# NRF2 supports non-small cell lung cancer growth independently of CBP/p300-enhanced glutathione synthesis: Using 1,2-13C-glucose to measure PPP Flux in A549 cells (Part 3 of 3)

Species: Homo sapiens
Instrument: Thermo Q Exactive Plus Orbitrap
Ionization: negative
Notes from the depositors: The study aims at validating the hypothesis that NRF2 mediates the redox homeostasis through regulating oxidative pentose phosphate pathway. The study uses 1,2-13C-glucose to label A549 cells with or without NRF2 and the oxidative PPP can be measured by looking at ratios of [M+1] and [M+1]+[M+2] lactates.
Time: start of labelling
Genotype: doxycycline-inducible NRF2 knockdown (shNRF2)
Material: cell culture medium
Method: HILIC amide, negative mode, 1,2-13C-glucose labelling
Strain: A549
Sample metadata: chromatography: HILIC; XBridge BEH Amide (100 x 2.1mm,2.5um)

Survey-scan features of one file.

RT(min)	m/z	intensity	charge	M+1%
7.79	76.969	1.1e5	-	-
7.79	123.901	6.3e5	-	-
7.80	116.933	5.3e5	-	-
7.80	155.063	1.1e5	-	-
7.80	116.968	8.1e4	-	-
7.82	94.979	1.3e6	-	-
7.82	125.899	2.4e5	-	-
7.83	61.019	1.5e5	-	-
7.84	116.933	5.3e5	-	-
7.85	172.949	7.8e4	-	-
7.86	137.026	9.0e4	-	-
7.86	154.995	7.9e4	-	-
7.87	116.933	5.7e5	-	-
7.87	155.005	2.5e5	-	-
7.87	155.009	9.9e4	-	-
7.88	155.063	1.1e5	-	-
7.88	61.019	1.8e5	-	-
7.88	116.968	7.7e4	-	-
7.89	300.968	8.5e4	-	-
7.89	125.899	2.3e5	-	-
7.91	116.933	5.3e5	-	-
7.91	154.938	1.1e5	-	-
7.91	116.923	7.7e4	-	-
7.92	172.949	7.5e4	-	-
7.92	154.995	9.0e4	-	-
7.93	61.019	1.1e5	-	-
7.94	172.965	7.6e4	-	-
7.96	117.927	1.1e6	-	-
7.96	116.933	5.3e5	-	-
7.98	116.933	4.9e5	-	-
